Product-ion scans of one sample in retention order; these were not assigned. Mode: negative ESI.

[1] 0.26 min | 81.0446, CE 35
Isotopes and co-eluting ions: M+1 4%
81.045 999
65.013 190
64.018 49

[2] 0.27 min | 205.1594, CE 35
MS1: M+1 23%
205.159 999
166.054 34
56.995 20
61.987 9
189.128 8

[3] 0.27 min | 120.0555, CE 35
120.056 999
61.987 86
79.029 51
65.013 46
65.997 21
116.128 16
93.008 15
61.052 15

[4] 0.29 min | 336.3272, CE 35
336.328 999
58.029 55
61.987 34
219.892 14
104.001 13
297.983 13
147.934 12
53.909 12
66.980 11

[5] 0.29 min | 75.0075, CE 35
75.008 999
59.966 166
62.611 39
55.286 32
56.740 31
67.622 29

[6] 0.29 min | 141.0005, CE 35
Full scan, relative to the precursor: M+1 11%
74.993 999
63.961 451
141.001 376
114.009 85
107.014 58
68.063 49

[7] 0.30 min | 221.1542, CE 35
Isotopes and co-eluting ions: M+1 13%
221.154 999
207.138 17
127.075 10
164.084 9
121.029 8
56.995 7
61.987 7

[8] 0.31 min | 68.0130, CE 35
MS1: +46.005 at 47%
68.013 999
50.002 346
65.997 23

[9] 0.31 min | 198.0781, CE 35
171.067 999
198.078 637
61.987 432
52.029 231
63.087 226
65.013 225
77.936 223

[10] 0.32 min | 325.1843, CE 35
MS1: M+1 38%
325.185 999
183.012 146
184.019 32
61.987 17
197.028 14
177.173 13
227.760 11
274.100 10
69.918 10
197.142 9
165.201 9
89.113 8
109.890 8
102.932 8

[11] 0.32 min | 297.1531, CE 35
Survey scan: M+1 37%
297.153 999
183.012 166
184.019 31
165.864 20
63.029 20
180.790 20
253.818 19
222.963 16

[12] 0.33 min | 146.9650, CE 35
61.987 999

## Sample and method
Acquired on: Q Exactive
Preparation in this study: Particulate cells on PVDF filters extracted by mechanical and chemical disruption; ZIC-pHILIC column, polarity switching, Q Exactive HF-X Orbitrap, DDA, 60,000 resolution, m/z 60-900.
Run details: material: standard mix of compounds in water; run type: standard; method: HILIC negative mode DDA; sample source: Standards; chromatography: HILIC; SeQuant ZIC- pHILIC (150 x 2.1mm,5um)
Title: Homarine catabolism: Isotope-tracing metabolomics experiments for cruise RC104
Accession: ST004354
